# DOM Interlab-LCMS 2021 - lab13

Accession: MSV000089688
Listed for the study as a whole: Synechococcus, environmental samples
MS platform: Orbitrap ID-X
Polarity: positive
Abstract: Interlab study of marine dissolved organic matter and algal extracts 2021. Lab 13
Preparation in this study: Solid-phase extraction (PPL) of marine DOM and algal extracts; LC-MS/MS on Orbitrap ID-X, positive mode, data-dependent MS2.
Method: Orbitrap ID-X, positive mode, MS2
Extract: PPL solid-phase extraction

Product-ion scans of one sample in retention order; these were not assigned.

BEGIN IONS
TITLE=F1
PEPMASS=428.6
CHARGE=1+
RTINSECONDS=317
169.2 295
173.5 237
329.5 207
333.4 295
347.5 384
347.5 274
361.4 272
365.5 344
375.5 370
375.5 374
379.5 236
393.5 999
393.5 500
411.5 616
411.6 202
428.6 383
428.6 235
END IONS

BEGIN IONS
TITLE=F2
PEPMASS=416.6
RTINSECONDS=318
103.1 79
123.2 279
159.2 210
216.3 999
303.4 155
317.4 149
321.4 176
331.4 77
335.4 251
349.4 157
353.5 267
363.5 275
363.5 281
381.5 519
381.5 245
399.5 299
416.6 163
416.6 339
END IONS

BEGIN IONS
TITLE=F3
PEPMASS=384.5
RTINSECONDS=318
271.4 338
275.4 315
285.4 345
289.4 347
303.4 430
306.4 320
321.5 451
331.4 393
349.5 999
366.5 441
367.5 714
368.5 323
384.5 470
384.5 766
384.6 938
384.6 381
END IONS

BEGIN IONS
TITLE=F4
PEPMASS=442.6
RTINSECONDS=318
127.2 82
169.2 84
301.4 205
315.4 210
329.4 223
347.5 232
361.5 403
375.5 261
379.5 294
389.5 477
389.5 229
393.5 209
407.5 246
407.5 999
407.6 246
408.5 265
425.6 520
442.6 457
442.6 255
442.7 82
END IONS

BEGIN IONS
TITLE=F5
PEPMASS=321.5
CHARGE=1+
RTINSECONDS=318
108.2 311
122.2 68
138.2 130
140.2 229
150.2 126
173.5 117
182.3 513
261.4 171
289.4 185
289.4 61
303.4 103
303.5 63
304.4 40
304.4 121
321.5 712
321.5 999
321.5 217
END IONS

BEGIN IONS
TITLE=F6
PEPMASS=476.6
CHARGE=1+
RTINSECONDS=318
146.9 118
395.5 310
405.5 206
405.6 205
409.5 200
413.6 224
423.5 117
423.5 460
423.6 394
427.5 200
441.6 717
441.6 312
442.6 218
444.6 192
445.6 209
458.6 221
459.6 342
459.6 409
476.7 856
476.7 999
476.7 345
END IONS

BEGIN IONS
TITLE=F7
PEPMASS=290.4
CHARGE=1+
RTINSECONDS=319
101.2 178
109.2 192
111.2 141
121.2 104
123.2 74
127.2 266
139.2 174
157.3 56
167.3 169
169.3 999
185.3 136
227.4 293
255.4 57
273.4 141
290.4 101
290.5 129
END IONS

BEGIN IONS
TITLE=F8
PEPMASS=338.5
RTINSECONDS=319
88.1 64
173.3 74
180.3 86
234.3 68
251.4 957
265.4 254
293.4 85
307.4 99
309.5 233
320.5 77
321.5 60
324.5 999
338.5 91
338.5 251
338.5 473
338.6 320
END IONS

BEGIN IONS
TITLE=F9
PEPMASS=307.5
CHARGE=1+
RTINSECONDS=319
136.2 71
173.5 70
202.3 81
220.3 114
230.3 183
233.4 130
243.3 25
247.4 216
248.4 454
275.4 67
275.4 450
289.4 81
289.4 296
290.4 63
307.4 261
307.5 999
307.5 156
END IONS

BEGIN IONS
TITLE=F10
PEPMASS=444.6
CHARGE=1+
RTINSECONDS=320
87.1 236
89.1 677
103.1 957
133.2 520
301.4 125
333.4 302
347.5 236
351.5 326
365.5 544
379.5 344
383.5 443
393.5 582
393.5 378
397.5 234
411.5 999
411.6 361
429.6 473
429.6 296
429.7 547
END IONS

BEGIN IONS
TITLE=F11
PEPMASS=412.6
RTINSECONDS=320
127.2 158
173.5 414
303.4 371
317.4 382
331.4 536
349.5 497
359.4 152
359.5 568
359.5 377
377.5 167
377.5 999
377.5 510
380.5 350
394.5 389
395.5 995
396.5 384
412.6 978
412.6 989
412.6 534
END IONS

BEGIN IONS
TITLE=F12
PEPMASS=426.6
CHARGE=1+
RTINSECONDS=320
173.5 349
285.4 262
331.4 153
331.4 303
345.5 528
363.5 434
373.5 600
377.5 147
391.5 477
391.5 999
392.5 284
408.6 281
409.5 375
409.6 803
410.6 299
426.6 502
426.6 785
426.6 997
426.7 253
END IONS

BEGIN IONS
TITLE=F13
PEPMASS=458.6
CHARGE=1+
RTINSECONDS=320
285.4 104
317.4 296
345.4 315
359.5 314
363.5 250
373.5 176
377.5 451
387.5 272
391.5 318
395.5 300
405.5 647
405.6 516
409.5 238
423.5 169
423.5 999
423.6 515
441.6 575
458.6 273
458.6 464
458.7 172
END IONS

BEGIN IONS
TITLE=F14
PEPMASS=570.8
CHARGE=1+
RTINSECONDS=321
86.1 32
88.2 53
101.0 38
110.2 70
111.2 68
127.2 39
160.3 86
173.5 379
178.1 38
224.3 150
325.8 39
347.5 999
348.5 137
425.6 59
443.6 65
457.6 57
467.6 60
475.6 63
475.6 53
477.7 42
489.6 74
507.7 72
517.6 108
517.7 104
521.6 48
521.7 49
535.7 130
535.7 131
553.7 143
553.7 93
554.7 43
554.8 45
570.7 61
570.8 548
570.8 37
END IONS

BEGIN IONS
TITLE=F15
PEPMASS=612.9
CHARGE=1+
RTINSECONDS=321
82.1 60
102.2 56
103.1 57
111.2 52
124.2 220
125.2 116
127.1 53
130.2 53
137.9 52
142.2 56
142.2 285
146.8 88
146.9 65
162.6 52
173.5 65
174.1 60
184.3 999
185.3 132
203.3 88
216.3 166
292.9 49
306.1 51
333.2 50
340.5 544
341.5 168
366.0 52
428.5 57
456.8 49
479.7 51
484.5 60
543.4 61
549.7 63
559.7 60
594.8 61
595.8 57
612.9 235
END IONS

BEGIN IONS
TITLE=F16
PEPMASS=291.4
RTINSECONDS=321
99.1 192
101.2 184
109.2 175
111.2 161
124.2 206
127.2 227
169.3 451
170.3 896
228.4 338
245.4 735
246.4 150
273.4 376
274.4 174
274.4 167
291.4 999
291.5 392
END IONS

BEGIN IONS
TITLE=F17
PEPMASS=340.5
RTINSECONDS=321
80.1 127
88.1 875
95.2 141
140.2 109
175.3 209
179.3 88
202.3 121
203.3 336
220.4 95
235.4 115
252.4 173
280.4 240
325.5 221
340.5 999
340.5 601
340.5 125
END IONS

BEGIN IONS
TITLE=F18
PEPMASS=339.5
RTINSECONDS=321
88.1 119
124.2 21
175.3 28
202.3 28
203.3 57
234.3 20
251.4 320
265.4 73
280.4 45
293.4 25
307.4 24
309.5 75
324.5 342
325.5 23
339.5 41
339.5 999
END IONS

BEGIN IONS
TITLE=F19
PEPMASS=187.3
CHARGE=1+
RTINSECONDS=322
55.1 28
67.1 79
79.1 254
81.2 398
88.1 24
93.2 24
95.1 26
95.2 680
105.2 180
109.2 26
123.2 999
127.2 25
133.2 22
141.2 135
151.2 205
169.3 88
173.5 33
187.3 87
END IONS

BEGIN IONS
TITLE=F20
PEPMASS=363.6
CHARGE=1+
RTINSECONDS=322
95.2 16
105.2 33
118.2 18
119.2 31
246.4 17
264.5 16
319.5 67
331.5 29
345.5 26
346.5 30
346.5 21
346.5 15
363.5 146
363.6 118
363.6 281
363.6 999
END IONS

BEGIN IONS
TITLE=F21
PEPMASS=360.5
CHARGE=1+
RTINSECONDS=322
84.1 44
86.2 105
116.2 48
144.2 130
146.3 55
157.3 60
176.3 117
215.3 47
279.4 63
307.4 57
325.4 46
325.5 118
360.5 42
360.5 999
360.6 500
360.6 49
END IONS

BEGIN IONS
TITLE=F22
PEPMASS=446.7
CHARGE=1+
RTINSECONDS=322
87.1 240
89.1 655
103.1 999
131.2 132
133.2 626
147.2 171
175.3 93
177.3 196
235.4 103
351.5 72
365.5 96
379.5 75
393.5 90
393.5 87
411.5 152
411.6 95
429.7 669
430.7 101
446.6 108
446.7 214
446.7 191
END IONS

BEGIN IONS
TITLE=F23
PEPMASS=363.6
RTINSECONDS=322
105.2 40
119.2 21
173.5 19
303.4 18
304.4 24
318.4 20
319.5 53
331.5 38
345.5 27
346.5 31
346.5 21
363.5 24
363.5 188
363.6 151
363.6 247
363.6 999
END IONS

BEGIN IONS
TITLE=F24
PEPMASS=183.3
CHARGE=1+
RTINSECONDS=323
55.1 76
57.0 62
67.1 98
71.1 196
73.0 59
79.1 245
81.2 90
85.1 42
90.1 27
91.0 39
93.2 103
95.1 189
95.2 246
98.1 36
99.1 674
103.9 30
109.2 124
114.1 455
119.1 92
119.2 183
123.2 63
123.2 487
132.1 56
137.2 280
142.1 64
146.8 41
146.9 36
151.2 90
155.1 31
165.3 486
183.3 999
183.3 183
183.4 198
END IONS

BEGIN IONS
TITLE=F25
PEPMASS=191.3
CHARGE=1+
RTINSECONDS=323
60.0 20
63.1 21
89.1 21
91.1 242
97.0 23
105.2 86
106.1 193
116.2 80
117.2 122
119.2 134
131.2 916
132.2 282
132.2 142
133.2 736
145.2 70
149.2 471
150.1 71
150.2 25
152.1 20
159.2 288
191.3 999
191.3 85
191.3 227
191.4 191
END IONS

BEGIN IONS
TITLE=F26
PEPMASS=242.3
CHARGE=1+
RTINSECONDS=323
94.9 28
108.2 78
122.2 235
132.1 54
140.2 299
150.2 109
154.2 506
160.1 45
167.2 37
168.2 114
168.3 82
178.2 38
178.2 28
182.3 827
182.3 104
196.3 87
210.3 999
242.3 230
242.4 138
242.4 168
242.4 157
242.4 154
END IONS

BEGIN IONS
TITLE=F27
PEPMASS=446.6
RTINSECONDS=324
87.1 345
89.1 699
103.1 999
133.2 624
333.4 223
347.5 235
351.5 367
361.4 237
365.5 485
379.5 276
383.5 228
393.5 106
393.5 559
393.5 383
411.5 202
411.5 902
411.6 316
429.6 420
429.7 639
446.6 471
446.7 602
446.7 297
END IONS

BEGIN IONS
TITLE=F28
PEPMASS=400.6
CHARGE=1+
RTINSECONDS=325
155.2 287
173.5 287
287.4 284
291.4 276
305.4 347
319.4 561
323.4 281
337.5 535
347.5 517
347.5 355
351.5 301
365.4 131
365.5 999
365.5 451
383.5 843
400.6 300
400.6 410
END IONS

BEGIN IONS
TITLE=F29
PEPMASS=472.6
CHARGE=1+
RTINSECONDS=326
155.2 194
173.5 315
359.5 290
373.5 243
377.5 126
377.5 367
391.5 376
401.6 244
405.5 114
405.5 272
409.6 235
419.5 187
419.5 593
419.6 336
437.5 327
437.6 999
437.6 325
438.6 236
455.6 539
472.6 293
472.7 311
END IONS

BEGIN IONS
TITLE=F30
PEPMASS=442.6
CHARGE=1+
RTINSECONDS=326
173.5 183
329.4 204
347.4 97
347.5 260
361.4 178
361.5 376
375.5 229
379.5 308
389.5 491
389.5 287
393.5 87
393.5 229
407.5 248
407.5 999
407.6 275
408.5 215
425.6 634
426.6 185
442.6 385
442.7 155
END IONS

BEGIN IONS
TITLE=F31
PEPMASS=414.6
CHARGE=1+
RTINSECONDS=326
169.2 188
173.5 204
273.4 251
301.4 101
301.4 255
315.4 211
319.4 147
319.4 267
333.5 430
347.4 149
347.5 199
351.5 282
351.5 319
361.5 474
365.4 99
379.5 483
379.5 999
396.5 206
397.5 275
397.5 554
414.6 242
END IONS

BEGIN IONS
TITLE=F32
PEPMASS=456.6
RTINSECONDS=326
343.4 140
343.5 272
357.5 268
361.5 222
375.5 418
385.5 199
389.5 135
389.5 298
393.5 283
393.5 292
403.5 629
407.5 146
407.5 229
421.5 491
421.6 999
422.6 268
439.6 339
439.6 546
456.6 531
456.7 318
END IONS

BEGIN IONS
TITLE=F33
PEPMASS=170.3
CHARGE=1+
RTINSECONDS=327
55.1 130
55.1 999
57.1 212
67.1 213
69.1 60
79.1 396
81.2 174
83.2 571
86.1 133
93.2 136
97.2 590
100.2 129
107.2 549
124.2 336
125.2 523
135.2 227
142.3 255
170.3 510
END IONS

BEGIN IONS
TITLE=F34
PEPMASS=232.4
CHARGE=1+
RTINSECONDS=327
69.1 61
69.1 401
84.1 58
87.1 73
95.2 60
96.2 96
97.2 60
106.1 44
114.2 999
127.2 139
129.2 187
146.3 486
150.1 31
172.3 118
200.3 100
214.4 250
232.4 182
232.4 243
232.4 260
END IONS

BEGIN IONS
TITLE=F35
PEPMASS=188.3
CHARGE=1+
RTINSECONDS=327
55.1 55
55.1 354
57.1 75
67.1 90
69.1 32
79.1 140
83.2 284
93.2 81
97.2 380
107.2 332
114.2 330
124.2 148
125.2 341
135.2 198
142.3 212
152.3 106
153.2 171
170.3 999
END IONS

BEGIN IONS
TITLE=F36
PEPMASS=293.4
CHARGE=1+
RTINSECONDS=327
97.2 49
122.2 89
124.2 296
187.3 50
201.2 44
233.4 53
234.3 92
248.4 162
261.4 107
261.4 50
262.4 109
275.4 108
276.4 110
293.4 93
293.4 999
293.5 250
293.5 102
END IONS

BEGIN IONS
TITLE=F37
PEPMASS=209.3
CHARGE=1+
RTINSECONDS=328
81.1 135
85.0 643
86.0 129
91.1 97
93.2 127
95.1 996
100.9 49
103.1 281
107.2 143
109.2 176
121.1 54
121.2 147
126.1 152
144.1 59
146.8 52
146.9 73
149.2 143
149.2 217
149.3 135
151.2 999
191.3 133
209.3 192
209.3 168
209.3 150
209.3 176
209.4 130
END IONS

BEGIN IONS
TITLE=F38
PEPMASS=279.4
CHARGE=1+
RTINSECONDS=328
72.2 999
117.2 22
120.2 81
149.2 40
201.2 30
215.3 23
219.3 114
219.3 22
220.3 21
247.4 68
248.3 23
248.4 36
261.4 26
262.4 21
262.4 22
266.4 48
279.4 282
279.4 90
279.4 217
279.5 33
END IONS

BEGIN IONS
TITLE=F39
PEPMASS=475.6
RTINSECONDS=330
87.1 55
89.1 999
131.2 31
133.2 832
146.8 26
173.5 27
177.3 284
221.4 74
265.4 31
363.5 30
377.5 34
381.5 26
395.5 31
415.7 64
423.5 45
441.6 63
441.6 26
459.7 812
475.6 44
475.7 75
END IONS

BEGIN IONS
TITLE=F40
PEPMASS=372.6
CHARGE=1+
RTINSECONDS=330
87.1 36
89.1 296
114.2 85
117.2 999
118.2 50
133.2 220
161.2 91
177.3 55
242.4 85
259.5 55
337.5 54
355.5 36
355.5 240
355.6 38
356.6 51
372.6 79
372.7 292
END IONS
